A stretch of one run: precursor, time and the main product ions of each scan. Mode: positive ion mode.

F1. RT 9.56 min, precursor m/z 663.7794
87.0445;2.25 89.0609;1.18 99.0804;2.04 108.0863;1.68 115.0754;2.68 117.0915;3.89 133.0848;2.26 157.1219;2.25 175.1322;3.63 233.1742;1.75 361.2170;1.38 389.2506;1.93 419.2607;1.36 433.2737;1.17 447.2910;2.53 449.2733;1.08 477.2951;1.09 479.2776;1.14 505.3295;1.47 537.3207;1.42 621.4135;1.22 663.7707;100.00

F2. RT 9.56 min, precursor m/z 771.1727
87.0444;0.74 89.0604;0.78 99.0807;1.25 115.0750;0.83 117.0913;1.83 133.0861;1.33 157.1217;0.99 166.0897;0.62 175.1325;1.26 177.1113;0.89 233.1745;0.75 505.3160;0.60 637.4077;0.51 709.4600;0.51 716.7938;0.56 739.4740;0.66 741.4713;0.57 756.1645;0.72 756.4902;0.57 767.4922;0.93 769.4857;0.66 771.1694;100.00

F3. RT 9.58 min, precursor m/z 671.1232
115.0754;42.53 117.0909;100.00 133.0861;43.38 157.1216;36.06 175.1329;80.86 233.1732;56.05 363.1985;33.11 380.2457;36.69 389.2509;72.56 396.2413;44.07 421.2381;39.21 425.2609;46.39 447.2909;74.02 454.2812;59.62 483.3050;54.10 505.3316;52.93 512.3240;36.08 541.3441;34.55 563.3729;37.13 621.4152;34.72 653.4095;36.87 668.4314;37.87

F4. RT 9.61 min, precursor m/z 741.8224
87.0449;0.78 89.0594;0.79 99.0810;1.19 115.0752;1.08 117.0910;2.15 133.0855;1.71 157.1226;0.98 175.1321;1.64 177.1120;0.93 233.1742;0.95 391.2277;0.64 446.2778;0.67 454.2796;0.62 463.2845;0.70 497.3143;0.63 687.4444;0.68 695.4522;0.71 709.4652;0.64 711.4451;0.62 725.4559;0.69 739.4717;1.05 741.8190;100.00

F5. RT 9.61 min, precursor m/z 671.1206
99.0801;44.24 115.0755;39.43 117.0910;91.50 133.0863;42.29 175.1332;64.11 305.1570;46.26 351.2203;40.62 363.2009;42.50 380.2442;41.06 389.2492;88.04 396.2401;48.85 409.2645;45.58 425.2585;44.36 447.2909;100.00 454.2811;61.38 483.3009;53.42 505.3330;87.06 512.3211;45.56 563.3707;56.05 621.4114;47.61 649.0960;46.51 653.4033;38.33

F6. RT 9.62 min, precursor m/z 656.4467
115.0750;22.99 117.0913;40.65 133.0856;25.66 175.1329;26.46 233.1751;18.73 313.1971;21.73 389.2485;31.13 403.2454;28.71 409.2627;18.15 432.2675;24.94 447.2915;48.27 461.2879;26.32 490.3074;22.03 505.3305;27.73 519.3283;20.74 563.3710;18.53 621.4135;17.36 653.4163;87.35 653.6679;100.00 653.9166;87.45 654.1694;49.22 654.4211;26.93

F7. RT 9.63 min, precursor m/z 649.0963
87.0442;1.65 99.0798;1.44 115.0746;1.45 117.0901;3.65 133.0852;1.30 157.1223;1.15 175.1322;2.13 233.1726;1.32 319.1700;0.96 377.2085;1.03 389.2462;2.04 391.2238;1.33 435.2536;1.07 447.2879;2.41 449.2682;1.25 468.2912;1.20 493.2910;1.11 505.3285;1.90 551.3326;1.05 563.3699;1.73 621.4117;1.93 649.0916;100.00

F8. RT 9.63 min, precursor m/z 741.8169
87.0432;0.95 89.0598;0.76 99.0803;1.13 115.0742;1.40 117.0905;2.22 133.0849;1.55 157.1211;1.03 175.1314;1.58 177.1105;1.00 233.1713;0.79 349.1798;0.62 410.2502;0.60 447.2801;0.74 491.3030;0.63 505.3223;0.81 549.3350;0.63 607.3806;0.56 709.4610;0.59 711.4483;0.56 737.4915;0.56 739.4702;0.63 741.8147;100.00

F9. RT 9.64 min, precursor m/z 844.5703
99.0807;0.67 115.0747;0.56 117.0901;2.21 157.1017;0.61 157.1205;1.02 175.1312;1.70 186.1224;0.93 215.1425;0.60 233.1730;0.86 389.2466;1.15 447.2864;1.52 505.3286;1.55 563.3710;1.51 621.4095;1.57 622.4114;0.53 679.4512;1.48 737.4910;1.24 738.4964;0.57 795.5362;0.99 844.5695;100.00

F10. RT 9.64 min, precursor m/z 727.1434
87.0443;0.81 89.0594;0.76 99.0800;0.93 108.0851;0.78 115.0749;1.72 117.0903;2.23 133.0852;1.97 157.1207;1.04 175.1317;1.92 177.1104;0.87 233.1742;0.90 374.2225;0.78 419.2569;0.69 461.2792;0.69 505.3202;0.76 673.0957;0.65 709.4589;0.74 723.4600;1.78 723.7082;0.91 723.9568;0.79 725.4551;0.65 727.1393;100.00

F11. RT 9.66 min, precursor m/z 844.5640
99.0793;0.52 117.0894;1.41 157.1204;0.69 175.1305;1.17 186.1221;0.69 233.1714;0.71 389.2440;1.41 447.2844;1.70 505.3250;1.51 563.3660;1.52 621.4070;1.63 622.4087;0.64 679.4460;1.55 680.4482;0.52 737.4869;1.20 738.4959;0.51 795.5303;0.89 844.5645;100.00

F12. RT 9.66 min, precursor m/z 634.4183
87.0429;1.27 99.0798;1.25 108.0845;1.47 115.0746;1.52 117.0897;3.20 157.1202;1.84 175.1296;2.68 233.1713;1.32 389.2444;2.32 391.2249;1.29 405.2370;1.28 447.2851;2.80 449.2684;1.28 505.3255;2.45 563.3654;1.52 621.4075;1.71 631.3962;8.23 631.6468;10.86 631.8969;7.66 632.1483;5.47 632.3984;2.05 634.4130;100.00

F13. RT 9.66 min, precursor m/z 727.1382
87.0438;0.95 89.0594;0.85 99.0797;1.14 115.0749;1.16 117.0893;2.08 123.0405;0.65 133.0838;1.10 157.1205;1.27 175.1310;1.72 177.1099;0.68 233.1703;0.81 389.2414;0.98 393.2017;0.68 437.2273;0.85 447.2860;1.12 505.3229;0.79 563.3627;0.68 712.4586;0.74 723.4539;1.12 723.7025;0.81 725.4554;0.73 727.1361;100.00

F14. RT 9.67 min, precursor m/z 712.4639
87.0435;1.28 89.0595;0.76 99.0796;1.28 108.0853;0.69 115.0740;1.11 117.0902;2.19 133.0838;1.51 157.1192;1.32 175.1309;2.01 177.1099;0.86 197.0755;0.70 233.1695;0.85 389.2400;0.82 391.2258;0.73 393.2045;0.63 447.2830;0.86 477.2914;0.74 497.3093;0.66 637.3997;0.63 651.4119;0.61 709.4581;0.81 712.4606;100.00

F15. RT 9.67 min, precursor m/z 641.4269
115.0737;43.24 117.0895;85.69 133.0843;34.03 175.1299;67.48 313.1944;32.18 380.2392;35.72 381.2298;31.37 389.2459;88.28 409.2581;49.58 410.2506;48.56 438.2766;31.37 439.2716;67.82 447.2839;100.00 449.2628;33.81 468.2883;48.71 497.3081;35.50 505.3248;68.46 526.3309;33.06 563.3662;40.92 621.4062;35.94 638.3966;34.35 638.8964;42.41

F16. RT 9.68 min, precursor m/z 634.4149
87.0433;1.05 117.0891;2.40 133.0843;1.24 157.1196;1.16 175.1306;1.68 233.1709;0.85 313.1931;1.03 380.2366;0.99 389.2450;2.88 405.2367;1.07 417.2563;1.18 446.2752;1.17 447.2846;2.60 505.3237;2.03 563.3662;1.48 621.4023;1.28 631.3962;5.17 631.6467;6.13 631.8966;5.95 632.1475;3.28 632.4013;1.14 634.4120;100.00

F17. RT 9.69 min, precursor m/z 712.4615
87.0432;0.98 99.0793;1.02 108.0850;0.67 115.0741;1.31 117.0896;2.72 123.0402;0.67 133.0839;1.17 157.1198;0.93 175.1301;1.63 177.1111;0.83 233.1718;1.07 389.2389;0.94 393.2045;0.62 447.2812;1.03 505.3174;0.94 567.3256;0.68 625.3613;0.67 679.4448;0.81 683.4122;0.63 697.4348;0.75 709.4532;0.69 712.4588;100.00

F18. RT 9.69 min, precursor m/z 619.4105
87.0432;1.80 115.0745;1.93 117.0897;4.26 157.1199;2.45 175.1306;3.26 331.9495;2.09 351.9550;1.81 389.2454;2.77 393.9646;5.36 405.2388;2.18 413.9705;2.97 415.9655;3.20 447.2834;3.15 455.9780;3.96 475.9844;4.13 477.9808;7.61 505.3239;3.00 539.9969;24.46 541.0012;1.65 558.0050;7.20 563.3630;2.47 619.4022;100.00

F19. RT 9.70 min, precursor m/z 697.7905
87.0433;1.49 89.0592;0.80 99.0800;1.73 115.0739;1.73 117.0893;2.99 133.0840;1.39 157.1201;1.62 175.1308;2.74 177.1097;0.79 233.1718;1.02 381.2274;0.83 389.2434;0.93 419.2526;1.00 447.2848;1.24 449.2619;0.84 468.2884;0.95 477.2921;1.15 504.3173;0.75 505.3214;1.10 681.4280;0.83 695.4424;0.93 697.7844;100.00

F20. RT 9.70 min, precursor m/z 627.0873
99.0795;27.03 117.0889;51.46 123.0399;28.69 133.0845;26.81 175.1298;45.70 233.1707;31.05 380.2387;30.18 388.2358;39.65 389.2450;58.59 405.2389;34.99 409.2607;32.30 417.2567;46.44 438.2778;32.74 446.2763;54.54 447.2840;79.10 463.2812;33.28 475.2964;33.57 505.3266;50.15 533.3359;26.71 563.3640;28.91 621.4033;32.28 624.0211;100.00

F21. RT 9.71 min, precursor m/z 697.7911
87.0440;1.07 99.0793;1.32 115.0746;1.55 117.0898;3.05 133.0837;1.35 157.1207;1.03 175.1308;1.88 177.1113;1.15 233.1715;1.19 349.1790;0.73 361.2134;0.71 389.2454;1.13 419.2537;0.81 447.2858;1.29 465.2575;0.68 491.3088;0.70 505.3242;1.06 563.3622;0.70 621.4078;0.81 679.4467;0.77 695.4490;0.70 697.7866;100.00

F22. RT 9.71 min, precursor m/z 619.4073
99.0796;1.12 117.0900;2.55 157.1195;1.14 175.1309;1.61 331.9491;2.03 351.9539;1.87 389.2445;2.35 393.9638;3.49 413.9715;3.40 415.9670;2.76 424.2650;1.09 447.2862;2.55 455.9809;3.85 457.9765;1.28 475.9870;4.18 477.9821;8.04 505.3271;2.01 539.9978;21.15 540.9970;1.48 558.0080;6.76 563.3646;1.46 619.4046;100.00

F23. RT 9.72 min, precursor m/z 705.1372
99.0790;39.28 115.0743;40.50 117.0897;100.00 133.0852;43.99 157.1205;33.47 175.1308;79.98 233.1712;37.18 349.1778;60.21 389.2385;75.05 407.2205;34.84 418.2482;54.74 447.2790;97.22 476.2869;61.87 505.3206;75.34 534.3273;49.02 563.3622;70.36 621.4059;53.47 679.4409;42.46 683.1121;41.75 697.4235;35.18 701.4407;41.38 701.6902;39.82

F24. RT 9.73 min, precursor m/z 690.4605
87.0435;33.05 89.0587;31.28 99.0797;36.52 115.0748;38.91 117.0900;100.00 133.0843;51.35 157.1200;35.89 175.1302;65.20 177.1105;26.94 233.1718;26.52 363.1954;30.26 389.2444;39.58 425.2536;41.05 447.2859;53.14 454.2756;37.59 461.2831;30.41 483.2992;28.46 505.3262;37.34 512.3153;35.34 687.4349;33.57 687.7701;27.67 688.1034;30.43

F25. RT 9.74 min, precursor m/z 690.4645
99.0802;44.71 115.0747;66.21 117.0908;100.00 133.0852;70.18 157.1209;55.88 175.1315;98.12 177.1110;45.93 233.1728;47.56 313.1949;47.63 363.1957;49.13 389.2479;76.34 396.2363;54.61 409.2627;53.79 425.2569;59.44 447.2888;86.72 483.3024;69.92 505.3281;69.11 512.3202;56.79 563.3707;51.02 621.4120;53.38 653.4010;44.78 679.4495;53.38

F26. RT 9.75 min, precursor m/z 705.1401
99.0809;39.11 115.0755;37.92 117.0903;80.18 133.0857;38.60 157.1214;32.76 175.1319;68.99 233.1741;33.18 349.1793;48.97 360.2094;37.89 389.2442;69.43 409.2617;35.55 418.2513;48.80 447.2831;100.00 476.2906;54.30 505.3227;77.54 534.3303;43.65 563.3652;59.96 621.4099;50.63 679.4491;44.38 682.7814;38.45 683.1158;51.66 701.7814;37.11

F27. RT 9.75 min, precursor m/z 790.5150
87.0439;0.70 89.0596;0.54 99.0800;1.17 115.0749;1.04 117.0910;1.64 133.0859;1.44 157.1213;0.91 166.0892;0.57 175.1313;1.49 177.1111;1.04 233.1739;0.74 491.2998;0.53 549.3486;0.53 709.4612;0.55 775.5071;0.69 775.8383;0.90 776.1723;0.58 790.5142;100.00

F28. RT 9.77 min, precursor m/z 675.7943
115.0756;45.24 117.0914;100.00 133.0857;48.56 157.1219;39.89 175.1322;68.26 233.1731;44.26 313.1969;39.99 374.2265;43.33 377.2122;41.99 389.2482;53.91 403.2471;53.42 432.2686;46.22 433.2745;35.16 435.2542;36.89 447.2915;68.12 461.2902;47.90 490.3098;58.59 505.3317;42.85 519.3291;40.75 548.3500;41.11 563.3741;37.92 621.4166;34.33

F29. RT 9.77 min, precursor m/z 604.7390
87.0453;0.82 117.0907;2.56 123.0432;0.89 175.1322;1.68 181.0846;0.87 197.0779;1.17 255.1219;0.75 313.1993;0.84 329.1545;0.90 331.2098;0.89 375.2345;0.77 389.2497;1.76 402.2550;0.93 429.2821;0.88 433.2737;1.60 447.2917;2.20 448.2935;0.83 460.2957;1.00 505.3298;1.52 563.3726;1.16 601.4778;0.91 604.7361;100.00

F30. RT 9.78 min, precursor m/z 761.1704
87.0442;0.78 89.0601;0.83 99.0805;0.81 115.0760;1.11 117.0913;1.76 133.0857;1.42 157.1224;0.79 175.1333;1.28 177.1128;0.85 233.1737;0.87 388.2442;0.55 391.2267;0.52 403.2468;0.54 405.2426;0.55 419.2577;0.57 461.2860;0.59 504.3251;0.53 681.4354;0.54 707.1212;0.52 753.4949;0.66 759.4854;0.96 761.1672;100.00

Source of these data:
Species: Mus musculus
Instrument: maXis
Preparation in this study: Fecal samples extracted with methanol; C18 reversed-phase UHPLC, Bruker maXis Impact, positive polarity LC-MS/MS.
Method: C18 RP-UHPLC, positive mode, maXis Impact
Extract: methanol
Material: feces
Data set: SEED Mouse Fecal
